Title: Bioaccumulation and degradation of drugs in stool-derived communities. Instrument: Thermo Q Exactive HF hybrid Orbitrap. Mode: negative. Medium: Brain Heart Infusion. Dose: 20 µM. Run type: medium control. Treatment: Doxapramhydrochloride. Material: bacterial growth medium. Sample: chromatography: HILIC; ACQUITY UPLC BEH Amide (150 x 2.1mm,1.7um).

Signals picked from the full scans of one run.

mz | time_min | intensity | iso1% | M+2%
475.183 | 1.37 | 5.2e5 | 31 | -
293.136 | 1.37 | 5.0e5 | - | -
477.199 | 1.37 | 3.9e5 | 31 | -
489.200 | 1.37 | 2.9e5 | 38 | -
316.152 | 1.37 | 2.6e5 | - | -
432.163 | 1.37 | 2.5e5 | - | -
165.066 | 1.37 | 2.2e5 | - | -
293.076 | 1.37 | 1.7e5 | - | -
395.146 | 1.37 | 1.5e5 | - | -
409.173 | 1.37 | 1.4e5 | - | -
385.173 | 1.38 | 3.8e5 | - | -
426.244 | 1.38 | 2.1e5 | - | -
383.146 | 1.38 | 2.0e5 | - | -
227.039 | 1.38 | 1.7e5 | - | -
421.173 | 1.38 | 1.5e5 | - | -
406.099 | 1.38 | 1.4e5 | - | -
243.064 | 1.38 | 1.3e5 | - | -
451.184 | 1.39 | 1.1e6 | 20 | -
115.920 | 1.39 | 1.1e6 | - | -
61.987 | 1.39 | 7.0e5 | - | -
116.928 | 1.39 | 6.7e5 | - | -
219.077 | 1.39 | 6.5e5 | 16 | -
267.109 | 1.39 | 4.2e5 | - | -
487.184 | 1.39 | 3.8e5 | 23 | -
359.146 | 1.39 | 3.1e5 | - | -
262.039 | 1.39 | 3.1e5 | - | -
181.098 | 1.39 | 3.1e5 | - | -
408.097 | 1.39 | 1.6e5 | - | -
160.080 | 1.39 | 1.4e5 | - | -
289.039 | 1.39 | 1.3e5 | - | -
382.162 | 1.39 | 8.1e5 | - | -
222.974 | 1.39 | 4.6e5 | - | -
325.013 | 1.39 | 3.5e5 | - | -
406.162 | 1.39 | 3.3e5 | - | -
167.001 | 1.39 | 3.3e5 | - | -
430.147 | 1.39 | 3.1e5 | - | -
240.028 | 1.39 | 3.1e5 | - | -
388.188 | 1.39 | 2.6e5 | - | -
226.085 | 1.39 | 2.6e5 | - | -
338.110 | 1.39 | 2.6e5 | - | -
384.178 | 1.39 | 2.1e5 | - | -
263.062 | 1.39 | 1.6e5 | - | -
248.078 | 1.39 | 1.5e5 | - | -
466.147 | 1.39 | 1.5e5 | - | -
264.074 | 1.39 | 1.4e5 | - | -
114.019 | 1.40 | 4.0e5 | - | -
290.125 | 1.40 | 2.4e5 | - | -
162.048 | 1.40 | 2.1e5 | - | -
336.130 | 1.40 | 2.1e5 | - | -
413.065 | 1.40 | 1.5e5 | - | -
314.115 | 1.41 | 1.1e6 | - | -
332.021 | 1.41 | 2.7e5 | - | -
361.126 | 1.41 | 1.6e5 | - | -
313.141 | 1.42 | 4.0e5 | - | -
436.184 | 1.42 | 2.7e5 | - | -
257.078 | 1.42 | 2.0e5 | - | -
255.099 | 1.42 | 1.4e5 | - | -
383.166 | 1.42 | 1.3e5 | - | -
133.021 | 1.42 | 1.3e6 | - | -
201.088 | 1.42 | 4.7e5 | - | -
270.099 | 1.42 | 3.3e5 | - | -
232.975 | 1.42 | 2.4e5 | - | -
182.057 | 1.42 | 2.1e5 | - | -
213.088 | 1.42 | 1.8e5 | - | -
260.114 | 1.42 | 1.7e5 | - | -
472.184 | 1.42 | 1.4e5 | - | -
411.225 | 1.43 | 6.7e5 | 25 | -
315.119 | 1.43 | 3.2e5 | - | -
216.051 | 1.43 | 2.9e5 | - | -
306.120 | 1.43 | 1.8e5 | - | -
275.095 | 1.43 | 1.4e5 | - | -
391.136 | 1.43 | 1.4e5 | - | -
100.933 | 1.44 | 9.6e5 | - | -
367.163 | 1.44 | 3.6e5 | - | -
202.072 | 1.44 | 2.8e5 | - | -
96.008 | 1.44 | 2.3e5 | - | -
303.083 | 1.44 | 2.0e5 | - | -
133.058 | 1.44 | 2.0e5 | - | -
301.997 | 1.44 | 1.5e5 | - | -
126.066 | 1.44 | 1.4e5 | - | -
115.920 | 1.44 | 1.0e6 | - | -
133.079 | 1.44 | 8.3e5 | - | -
215.973 | 1.44 | 2.8e5 | - | -
203.082 | 1.44 | 2.2e5 | - | -
298.105 | 1.44 | 1.5e5 | - | -
467.215 | 1.44 | 1.4e5 | - | -
193.036 | 1.44 | 1.3e5 | - | -
263.071 | 1.45 | 1.2e6 | - | -
125.046 | 1.45 | 9.9e5 | - | -
246.088 | 1.45 | 4.6e5 | - | -
157.061 | 1.45 | 2.1e5 | - | -
246.065 | 1.45 | 2.0e5 | - | -
256.838 | 1.45 | 1.8e5 | - | -
198.077 | 1.45 | 1.8e5 | - | -
274.130 | 1.45 | 1.7e5 | - | -
373.162 | 1.45 | 1.6e5 | - | -
410.160 | 1.45 | 1.5e5 | - | -
158.050 | 1.45 | 1.5e5 | - | -
116.920 | 1.45 | 1.4e5 | - | -
311.124 | 1.45 | 1.4e5 | - | -
